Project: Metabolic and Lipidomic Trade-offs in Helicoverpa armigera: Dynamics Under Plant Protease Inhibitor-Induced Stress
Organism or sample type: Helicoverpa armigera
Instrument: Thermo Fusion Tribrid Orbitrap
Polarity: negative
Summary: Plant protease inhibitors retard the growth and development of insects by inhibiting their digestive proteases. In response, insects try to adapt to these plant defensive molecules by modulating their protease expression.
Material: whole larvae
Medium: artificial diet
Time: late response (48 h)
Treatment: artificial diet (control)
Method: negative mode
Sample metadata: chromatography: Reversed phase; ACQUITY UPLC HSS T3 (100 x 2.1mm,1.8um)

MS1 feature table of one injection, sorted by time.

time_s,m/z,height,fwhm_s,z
358,872.2395,1.5e4,14,-
358,438.2076,1.4e4,32,-
358,749.1281,1.3e4,34,-
358,695.4121,1.2e4,64,-
358,779.6200,1.0e4,9,-
358,318.9520,1.0e4,59,-
358,940.2270,9.9e3,12,-
359,309.1705,5.0e4,52,1
359,395.1528,4.7e4,27,-
359,668.2771,4.3e4,14,1
359,354.3013,4.3e4,11,1
359,405.1611,4.0e4,25,-
359,610.4772,3.1e4,41,1
359,637.3959,2.7e4,11,1
359,804.2522,2.2e4,16,1
359,254.9168,2.2e4,45,-
359,489.3042,1.6e4,12,-
359,660.3971,1.5e4,18,-
359,257.0518,1.2e4,52,-
359,587.4318,9.9e3,32,-
361,361.1631,4.0e4,32,-
361,439.3428,1.6e4,23,-
361,790.5241,1.6e4,28,1
361,381.1626,1.3e4,21,-
361,515.3744,1.0e4,11,-
363,1006.6443,4.0e4,12,1
363,447.3479,2.2e4,18,-
363,1028.6263,1.6e4,11,1
365,615.3903,3.4e4,14,1
365,534.3178,3.3e4,16,1
365,602.3054,2.5e4,16,1
365,670.2932,1.8e4,14,-
365,633.4010,1.5e4,16,1
365,325.2747,9.7e3,48,-
367,282.8555,2.1e4,85,-
367,747.4245,1.7e4,11,1
367,711.4481,1.5e4,11,-
367,738.2807,1.4e4,14,-
367,299.0987,1.2e4,89,-
367,806.2682,1.1e4,18,-
